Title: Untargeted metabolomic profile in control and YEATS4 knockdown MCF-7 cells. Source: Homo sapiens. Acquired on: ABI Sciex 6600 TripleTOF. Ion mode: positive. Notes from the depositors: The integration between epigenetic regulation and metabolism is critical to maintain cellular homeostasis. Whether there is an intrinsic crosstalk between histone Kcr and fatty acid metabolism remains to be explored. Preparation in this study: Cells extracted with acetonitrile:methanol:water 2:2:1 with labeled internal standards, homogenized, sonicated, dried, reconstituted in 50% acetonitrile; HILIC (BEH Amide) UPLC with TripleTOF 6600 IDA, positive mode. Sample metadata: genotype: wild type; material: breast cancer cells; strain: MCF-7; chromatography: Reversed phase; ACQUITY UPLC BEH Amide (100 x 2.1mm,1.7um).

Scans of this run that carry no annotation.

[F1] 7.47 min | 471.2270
<pre>
70.0689 | 15
72.0831 | 100
84.0842 | 29
85.0872 | 15
97.0311 | 15
111.0468 | 15
123.0577 | 15
130.0625 | 15
147.0794 | 29
154.1050 | 7
169.0991 | 7
183.1574 | 7
185.9064 | 7
186.0885 | 7
187.9451 | 7
188.0645 | 7
193.1049 | 7
194.0905 | 7
199.1073 | 7
203.9393 | 7
204.1019 | 7
208.0723 | 22
225.0949 | 46
227.1045 | 15
237.0963 | 15
255.0989 | 15
273.1187 | 29
291.1297 | 22
324.1560 | 15
325.2374 | 15
356.1634 | 15
372.2384 | 15
374.1796 | 22
387.1210 | 15
435.1944 | 15
453.1903 | 15
</pre>

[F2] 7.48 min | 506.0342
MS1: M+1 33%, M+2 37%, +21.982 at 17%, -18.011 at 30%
<pre>
44.9806 | 9
70.0689 | 9
72.0783 | 9
86.0961 | 9
97.0283 | 17
136.0652 | 100
144.0680 | 9
153.0635 | 17
164.9616 | 9
199.0379 | 9
219.1549 | 9
225.0907 | 9
229.8065 | 9
234.0527 | 9
238.2879 | 9
239.0739 | 9
344.2291 | 9
345.1084 | 9
351.1630 | 17
352.0774 | 9
355.1165 | 9
374.1688 | 9
380.9574 | 7
381.7423 | 7
386.0489 | 9
387.7268 | 7
391.2270 | 7
394.0870 | 7
405.2662 | 9
408.0293 | 9
422.0176 | 9
426.0663 | 26
469.5265 | 9
471.3066 | 26
488.0471 | 17
488.2023 | 9
</pre>

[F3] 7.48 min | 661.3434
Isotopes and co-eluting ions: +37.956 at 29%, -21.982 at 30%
<pre>
79.0072 | 50
89.8607 | 50
107.9293 | 50
109.8460 | 50
111.8405 | 50
136.0734 | 50
161.1768 | 50
276.1371 | 50
298.1956 | 50
301.1149 | 50
336.9592 | 50
350.2550 | 50
386.2146 | 100
396.4368 | 50
415.0455 | 50
457.3344 | 50
459.0250 | 43
460.3990 | 43
461.2558 | 43
462.8418 | 43
463.3953 | 43
463.8764 | 43
464.8910 | 43
466.0067 | 50
469.2007 | 50
470.5594 | 43
471.2395 | 43
471.6942 | 43
478.1841 | 50
484.3687 | 50
499.0777 | 50
524.0601 | 50
537.3141 | 50
563.9951 | 50
609.6015 | 50
620.6401 | 50
</pre>

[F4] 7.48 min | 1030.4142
<pre>
177.0898 | 100
185.0853 | 50
231.7343 | 50
235.9594 | 50
272.1766 | 50
360.0142 | 50
375.1998 | 50
389.2198 | 50
396.9434 | 50
432.2238 | 50
444.2001 | 50
464.8091 | 50
480.2207 | 50
550.0480 | 50
561.0752 | 50
566.4208 | 50
568.4763 | 50
570.0690 | 50
584.6331 | 50
596.7962 | 50
603.1646 | 50
620.2866 | 50
637.7191 | 50
661.2528 | 100
662.8258 | 50
663.0863 | 50
689.3394 | 50
717.1667 | 50
733.8715 | 50
841.4667 | 50
900.6552 | 50
909.3815 | 100
955.3242 | 50
958.0018 | 100
961.4543 | 50
966.5333 | 50
</pre>

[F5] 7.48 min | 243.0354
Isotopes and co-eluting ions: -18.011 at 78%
<pre>
43.0167 | 50
60.9783 | 50
70.0656 | 50
81.0326 | 50
84.0818 | 50
85.0265 | 50
95.0631 | 50
97.0299 | 100
98.9888 | 100
109.0362 | 100
110.0776 | 50
112.0221 | 100
126.0584 | 50
155.2047 | 43
156.0673 | 43
159.9448 | 43
166.0630 | 50
166.9117 | 43
167.0551 | 43
168.0211 | 43
169.8074 | 43
170.1225 | 43
172.1688 | 43
172.8906 | 43
173.8992 | 43
174.0679 | 43
175.1542 | 43
176.0836 | 43
180.1046 | 43
181.0867 | 43
181.9520 | 43
182.8840 | 43
183.7897 | 43
197.0428 | 50
215.0532 | 50
223.8656 | 50
</pre>

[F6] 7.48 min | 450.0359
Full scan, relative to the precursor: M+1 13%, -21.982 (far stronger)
<pre>
58.0673 | 5
97.0327 | 22
110.0702 | 5
119.0134 | 16
136.0622 | 16
136.9588 | 5
158.0487 | 5
162.0221 | 5
189.1941 | 5
198.9848 | 11
200.9423 | 100
216.9969 | 31
231.2643 | 5
235.0110 | 5
250.1117 | 42
256.0115 | 5
268.1095 | 5
276.8784 | 5
296.9622 | 22
299.0826 | 5
306.7925 | 5
309.1305 | 5
310.6644 | 5
310.9915 | 11
312.1251 | 5
313.2832 | 5
314.9770 | 11
352.0650 | 11
355.1067 | 11
365.0992 | 5
370.0569 | 11
371.1743 | 5
412.1625 | 5
426.9785 | 5
437.0472 | 5
450.0314 | 11
</pre>

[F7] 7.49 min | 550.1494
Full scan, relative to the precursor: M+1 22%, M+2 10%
<pre>
74.0086 | 4
130.0532 | 4
136.0475 | 4
140.0167 | 6
170.0346 | 4
177.0360 | 100
183.0817 | 2
184.0833 | 4
185.0474 | 2
186.9065 | 2
193.0682 | 2
197.0546 | 2
203.0556 | 4
211.0777 | 10
215.0594 | 4
231.0528 | 56
235.0282 | 10
243.0522 | 25
245.0721 | 16
257.0830 | 4
265.0485 | 4
271.0307 | 22
275.0248 | 30
288.0762 | 10
289.0598 | 6
300.0459 | 4
306.0938 | 8
318.0648 | 15
346.0627 | 10
404.0711 | 4
421.1009 | 88
457.1009 | 4
475.1107 | 55
487.1047 | 4
532.1351 | 4
550.1479 | 16
</pre>

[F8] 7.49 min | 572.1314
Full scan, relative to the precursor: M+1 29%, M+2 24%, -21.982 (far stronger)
<pre>
70.0691 | 4
79.9420 | 4
97.0271 | 4
136.0639 | 9
142.0294 | 4
152.0848 | 4
170.0401 | 4
177.0378 | 18
184.0756 | 4
196.8475 | 4
216.0849 | 4
217.0673 | 4
221.0652 | 4
231.0571 | 9
235.0174 | 4
243.0632 | 9
245.0699 | 9
271.0214 | 9
275.0341 | 9
277.0351 | 4
278.0981 | 4
279.0833 | 4
280.0797 | 4
295.0955 | 4
296.1031 | 9
299.0219 | 9
318.0623 | 9
330.0842 | 9
421.1096 | 22
443.0821 | 25
475.1198 | 18
528.1389 | 9
550.1644 | 9
554.1107 | 9
555.4348 | 9
572.1256 | 100
</pre>

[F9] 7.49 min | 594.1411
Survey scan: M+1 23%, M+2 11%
<pre>
130.0548 | 5
136.0459 | 10
140.0217 | 5
140.9228 | 5
142.0378 | 5
162.8407 | 5
170.0309 | 5
177.0397 | 100
193.0643 | 10
203.0516 | 5
207.0725 | 5
211.0736 | 26
215.0367 | 5
221.9290 | 5
231.0485 | 30
235.0347 | 16
243.0544 | 26
245.0699 | 21
271.0353 | 10
275.0201 | 10
284.0781 | 5
287.0538 | 5
289.0574 | 5
306.0840 | 10
308.0960 | 5
318.0623 | 10
362.0524 | 5
378.8708 | 5
421.0980 | 59
443.0762 | 10
465.0889 | 10
475.1260 | 26
532.1642 | 10
550.1644 | 16
572.1054 | 10
594.1465 | 10
</pre>

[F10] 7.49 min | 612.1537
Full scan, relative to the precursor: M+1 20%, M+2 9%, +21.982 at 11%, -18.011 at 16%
<pre>
130.0532 | 2
136.0426 | 3
177.0397 | 54
211.0797 | 4
231.0485 | 19
235.0303 | 3
243.0500 | 20
245.0721 | 6
271.0307 | 5
275.0271 | 10
288.0762 | 4
306.0889 | 14
318.0674 | 8
346.0653 | 4
421.1038 | 100
475.1137 | 24
487.1078 | 2
550.1479 | 30
</pre>

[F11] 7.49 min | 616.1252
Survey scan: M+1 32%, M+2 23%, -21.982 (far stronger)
<pre>
170.0327 | 3
177.0360 | 53
178.0359 | 6
179.0293 | 6
184.0756 | 6
211.0838 | 6
231.0485 | 16
235.0368 | 6
243.0544 | 12
245.0699 | 12
271.0260 | 12
275.0318 | 12
288.0738 | 6
289.0646 | 9
306.0815 | 12
308.1059 | 6
318.0749 | 15
346.0679 | 9
382.0727 | 6
404.0683 | 9
421.1009 | 100
423.0932 | 9
424.1084 | 6
425.0959 | 9
443.0821 | 12
475.1198 | 36
479.1198 | 6
483.1117 | 6
487.1326 | 12
532.1480 | 9
550.1479 | 55
554.1570 | 6
555.1168 | 6
572.1390 | 12
594.1396 | 6
612.1489 | 6
</pre>

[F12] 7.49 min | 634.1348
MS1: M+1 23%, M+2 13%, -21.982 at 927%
<pre>
278.0840 | 2
279.0645 | 3
296.0958 | 3
299.0316 | 2
330.0918 | 7
362.0658 | 2
443.0821 | 33
528.1389 | 5
554.1306 | 3
570.3756 | 2
572.1290 | 100
616.1017 | 3
</pre>

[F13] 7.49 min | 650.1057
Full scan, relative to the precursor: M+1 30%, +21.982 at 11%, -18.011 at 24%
<pre>
88.1189 | 5
176.0780 | 5
196.1049 | 5
215.0883 | 5
235.2070 | 5
236.2449 | 5
247.0827 | 5
256.2679 | 10
280.0421 | 5
312.0605 | 5
330.0867 | 10
344.0395 | 10
346.0522 | 10
378.0343 | 5
394.7409 | 5
395.1180 | 5
396.1942 | 5
423.5096 | 5
423.8480 | 5
428.0624 | 10
443.0880 | 14
444.5239 | 5
459.0651 | 19
471.7684 | 5
483.9646 | 5
505.1029 | 10
509.7819 | 5
515.1713 | 5
516.5183 | 5
528.1292 | 5
531.0690 | 10
570.0870 | 10
572.1357 | 67
588.0952 | 100
632.0900 | 14
650.1093 | 24
</pre>

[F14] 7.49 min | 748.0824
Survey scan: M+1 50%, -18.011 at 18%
<pre>
51.0776 | 18
82.9465 | 18
97.8845 | 18
136.0688 | 18
180.0895 | 18
181.0999 | 18
194.7650 | 18
194.8827 | 18
209.9114 | 18
260.9007 | 18
288.0404 | 18
300.2236 | 18
303.1308 | 18
309.9588 | 18
323.1909 | 18
330.0893 | 18
336.1143 | 18
340.7421 | 18
351.7513 | 18
360.2816 | 36
389.1818 | 18
394.0237 | 18
404.0627 | 18
410.8283 | 18
428.0508 | 18
432.7215 | 18
433.4059 | 18
441.2765 | 18
465.1980 | 18
467.8024 | 18
473.9473 | 18
474.9820 | 18
485.1959 | 18
588.0884 | 100
632.0971 | 54
650.1093 | 71
</pre>

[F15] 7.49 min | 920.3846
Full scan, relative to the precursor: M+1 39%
<pre>
59.0394 | 4
110.9700 | 4
142.8950 | 4
148.0870 | 4
198.9888 | 8
199.1276 | 4
248.1331 | 31
308.0911 | 4
350.1873 | 8
366.1500 | 8
379.9549 | 4
389.8669 | 4
416.0462 | 4
433.2010 | 4
442.2158 | 4
451.2247 | 100
467.9574 | 4
470.1611 | 4
475.8523 | 4
534.9203 | 4
538.6909 | 4
563.5724 | 4
588.0850 | 8
613.2968 | 20
632.9701 | 4
650.1129 | 4
652.5877 | 4
655.3155 | 4
666.7769 | 4
667.4919 | 4
673.2557 | 26
697.6382 | 4
717.2886 | 4
741.2087 | 4
748.4000 | 8
920.3759 | 58
</pre>

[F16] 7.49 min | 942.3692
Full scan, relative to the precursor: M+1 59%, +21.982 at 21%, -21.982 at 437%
<pre>
59.0524 | 16
75.0557 | 16
92.1291 | 16
119.0563 | 16
122.1367 | 16
136.0868 | 16
265.9095 | 16
290.0810 | 16
295.2186 | 16
339.0114 | 16
356.9762 | 16
357.7280 | 16
431.2873 | 16
449.7572 | 16
451.2218 | 49
506.0193 | 16
523.8649 | 16
548.4550 | 16
570.4628 | 16
590.0121 | 16
610.3004 | 16
613.2794 | 16
622.0602 | 16
635.2811 | 32
645.3237 | 16
653.3885 | 16
660.3401 | 16
660.7953 | 16
661.3373 | 16
673.2593 | 32
737.9753 | 16
749.6193 | 16
760.2032 | 16
786.4614 | 16
920.3930 | 32
942.3737 | 100
</pre>

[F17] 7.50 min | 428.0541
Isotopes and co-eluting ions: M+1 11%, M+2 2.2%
<pre>
97.0312 | 2
136.0670 | 100
348.0810 | 9
</pre>

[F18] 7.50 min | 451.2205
<pre>
56.9790 | 3
57.9998 | 3
61.0792 | 3
70.0643 | 8
97.0326 | 8
119.0332 | 4
130.0563 | 8
136.0654 | 100
151.0811 | 4
170.0546 | 4
177.0377 | 4
184.0736 | 4
200.9421 | 20
216.9905 | 4
230.8946 | 4
241.1561 | 4
248.1395 | 4
250.0959 | 4
251.1015 | 8
269.3256 | 4
279.0526 | 4
295.6919 | 4
296.9716 | 8
297.9606 | 4
314.0919 | 3
314.7896 | 3
319.3064 | 3
330.0660 | 4
331.1802 | 4
336.1114 | 4
348.0889 | 16
355.7237 | 4
363.4225 | 4
416.0516 | 4
428.0475 | 4
433.1685 | 4
</pre>

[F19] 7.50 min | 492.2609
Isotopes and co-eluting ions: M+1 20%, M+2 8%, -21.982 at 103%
<pre>
97.0312 | 4
111.1313 | 4
112.0548 | 4
126.0583 | 6
136.0621 | 4
141.1013 | 2
149.0273 | 4
149.8227 | 2
156.0443 | 2
161.1127 | 2
171.0806 | 2
175.1225 | 6
177.0377 | 2
179.0611 | 2
184.0774 | 21
185.0779 | 4
185.9277 | 2
216.1157 | 4
244.0038 | 2
251.0481 | 2
254.1237 | 2
255.1171 | 8
272.1444 | 15
289.1647 | 4
294.0629 | 4
294.8635 | 2
295.6773 | 2
355.9676 | 2
363.1091 | 4
366.9272 | 2
372.2226 | 10
379.4370 | 4
474.2346 | 4
475.2389 | 6
490.7556 | 4
492.2636 | 100
</pre>

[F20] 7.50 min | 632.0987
<pre>
184.0888 | 33
184.8772 | 33
185.1008 | 33
185.8511 | 33
192.8611 | 33
206.0624 | 33
207.1896 | 33
207.8172 | 33
210.8121 | 33
232.8098 | 33
243.0849 | 33
252.8528 | 33
259.0718 | 67
266.8199 | 33
269.1734 | 33
271.8431 | 33
272.1468 | 33
281.0634 | 33
296.1851 | 33
299.7755 | 33
302.3774 | 33
303.8112 | 33
311.0209 | 33
315.0615 | 33
318.1322 | 33
325.0730 | 33
333.3961 | 33
344.0288 | 33
346.0336 | 33
350.0976 | 33
350.2949 | 33
352.3311 | 33
492.2449 | 100
509.0995 | 67
531.9563 | 67
588.1118 | 67
</pre>

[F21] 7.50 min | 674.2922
<pre>
177.0302 | 19
181.8798 | 19
184.0736 | 56
186.9505 | 19
194.8158 | 19
195.1062 | 19
197.2498 | 19
213.9107 | 19
220.2383 | 19
226.9947 | 19
229.8707 | 19
233.0972 | 19
241.9555 | 19
250.1737 | 19
262.7265 | 19
273.7256 | 19
278.1330 | 19
284.0281 | 19
300.1722 | 100
301.7790 | 38
303.0082 | 19
312.0801 | 19
313.3376 | 19
323.1830 | 19
325.8945 | 38
399.1253 | 38
428.0446 | 38
522.4468 | 38
522.9449 | 19
528.1674 | 38
531.9725 | 19
536.3119 | 19
537.2170 | 19
538.5143 | 38
542.0259 | 19
667.3571 | 38
</pre>

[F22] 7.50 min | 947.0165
<pre>
51.0816 | 100
137.0837 | 100
232.2804 | 50
233.8058 | 50
234.0745 | 50
238.0106 | 50
241.1823 | 50
242.2989 | 50
314.1317 | 50
321.3287 | 50
323.0769 | 50
328.1004 | 50
335.0225 | 50
336.0676 | 50
338.1965 | 50
338.3748 | 50
340.9883 | 50
343.2524 | 50
352.8694 | 50
353.7147 | 50
358.0707 | 50
359.3776 | 50
360.6549 | 50
361.9050 | 50
362.4346 | 50
370.1702 | 50
378.4412 | 50
450.1056 | 100
750.8466 | 50
750.9506 | 50
756.4563 | 100
760.4583 | 50
763.4105 | 50
785.8420 | 50
787.8683 | 50
849.1616 | 100
</pre>

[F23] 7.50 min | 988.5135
<pre>
176.0965 | 67
243.2624 | 33
247.8297 | 33
249.1390 | 33
254.0677 | 33
321.0063 | 33
332.3244 | 33
332.8165 | 33
333.6836 | 33
334.9607 | 33
338.9568 | 33
340.9286 | 33
341.7283 | 33
342.2273 | 33
348.3669 | 33
370.8681 | 33
371.1551 | 33
371.7293 | 33
371.9000 | 33
385.4035 | 33
386.2565 | 33
395.0226 | 33
395.4445 | 33
405.3855 | 33
780.5560 | 33
781.1058 | 33
789.8380 | 33
791.1063 | 33
792.9019 | 33
793.1315 | 33
795.1156 | 33
797.0229 | 33
800.1127 | 33
824.4648 | 67
890.9440 | 67
947.0078 | 100
</pre>

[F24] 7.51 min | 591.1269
<pre>
86.1002 | 6
171.0824 | 6
184.0812 | 100
197.0801 | 6
216.9967 | 3
220.7559 | 3
222.1047 | 3
225.2280 | 3
226.9587 | 3
228.8490 | 3
229.8174 | 3
230.0475 | 3
231.0825 | 3
244.0455 | 74
250.0982 | 28
292.2101 | 6
296.9716 | 6
314.9717 | 6
338.8222 | 3
339.6531 | 3
342.0376 | 14
342.3079 | 3
352.0752 | 6
372.2063 | 6
408.0440 | 6
416.0573 | 6
436.9852 | 6
450.0370 | 39
456.0735 | 14
456.8362 | 6
462.1110 | 6
475.1378 | 9
532.0568 | 9
556.2361 | 6
573.1205 | 24
591.1318 | 83
</pre>

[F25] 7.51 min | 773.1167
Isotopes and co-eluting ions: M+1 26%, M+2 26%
<pre>
70.0690 | 7
97.0298 | 7
136.0654 | 27
152.0638 | 7
184.0736 | 7
221.0880 | 7
232.0920 | 20
244.0499 | 4
245.1357 | 4
248.0908 | 14
250.1004 | 7
295.1146 | 7
320.6891 | 4
320.8276 | 4
324.6703 | 4
326.3285 | 4
346.0467 | 7
348.0941 | 11
410.0393 | 23
427.0101 | 7
428.0708 | 7
439.8189 | 7
444.1088 | 11
490.0118 | 7
508.0251 | 17
524.0800 | 7
557.3039 | 7
586.5825 | 7
604.0527 | 86
620.0353 | 14
622.0632 | 55
638.0429 | 14
657.0537 | 7
689.8716 | 7
710.0383 | 7
773.1059 | 100
</pre>

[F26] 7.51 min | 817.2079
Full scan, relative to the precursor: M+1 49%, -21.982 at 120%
<pre>
70.0667 | 11
126.0646 | 7
184.0755 | 100
206.0684 | 18
209.7544 | 7
253.2999 | 7
270.7806 | 7
280.2065 | 7
310.1516 | 7
370.8844 | 4
372.7407 | 4
374.1230 | 4
375.3962 | 4
376.2708 | 4
381.6851 | 4
386.9445 | 4
387.1104 | 4
388.3391 | 4
390.9384 | 4
392.8386 | 4
393.9926 | 4
396.9383 | 4
398.9512 | 4
401.0284 | 4
404.2742 | 4
405.1139 | 4
405.4845 | 4
444.2924 | 7
473.1487 | 7
604.0493 | 7
627.4306 | 7
724.3551 | 7
755.2083 | 25
773.6531 | 7
799.2026 | 25
817.2052 | 35
</pre>

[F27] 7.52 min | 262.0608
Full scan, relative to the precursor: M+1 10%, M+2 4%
<pre>
60.0828 | 6
71.0762 | 6
86.1003 | 38
158.9582 | 8
166.9626 | 4
184.9749 | 100
202.9856 | 8
244.0480 | 3
262.0598 | 3
</pre>

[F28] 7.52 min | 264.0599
<pre>
56.0514 | 6
60.0850 | 4
71.0762 | 17
80.9846 | 3
86.0990 | 97
87.1047 | 4
88.1070 | 3
104.1138 | 3
134.0339 | 3
158.9564 | 6
160.9489 | 7
166.9662 | 3
168.9588 | 4
184.9768 | 78
185.9778 | 7
186.9719 | 100
200.1324 | 3
202.9876 | 14
204.9827 | 11
244.0480 | 6
246.0522 | 7
262.0621 | 3
264.0611 | 6
</pre>

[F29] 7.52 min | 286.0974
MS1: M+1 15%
<pre>
60.0828 | 20
70.0679 | 10
71.0738 | 25
86.0990 | 74
87.0916 | 10
96.0509 | 5
97.0770 | 5
104.1095 | 25
114.0993 | 5
129.0439 | 5
130.0901 | 5
131.1534 | 5
135.1230 | 10
153.0865 | 5
154.0548 | 5
155.0857 | 5
158.9599 | 5
164.9909 | 5
166.0631 | 5
166.9626 | 15
167.9064 | 5
178.1785 | 5
178.8094 | 4
182.1189 | 5
182.9905 | 10
184.0757 | 10
184.9730 | 30
186.9642 | 10
200.2239 | 5
202.9856 | 10
203.1778 | 5
204.9807 | 5
206.1292 | 10
209.0084 | 100
227.0267 | 15
268.0866 | 15
</pre>

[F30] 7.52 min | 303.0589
<pre>
57.0363 | 100
69.0330 | 50
84.0793 | 50
85.0278 | 50
86.1003 | 50
97.0313 | 100
98.9889 | 50
110.0747 | 50
111.0471 | 100
111.9478 | 50
123.0424 | 50
125.0034 | 50
127.0434 | 100
130.0468 | 50
150.0707 | 50
169.0574 | 50
183.2054 | 50
195.0967 | 43
198.7847 | 43
201.1815 | 43
203.1498 | 43
204.0803 | 43
204.9727 | 50
209.0084 | 100
218.1496 | 43
223.2018 | 50
223.9078 | 43
224.8931 | 43
225.1270 | 43
225.2789 | 43
226.9018 | 43
227.0098 | 50
227.1220 | 50
233.0954 | 50
238.1649 | 50
250.1340 | 50
</pre>
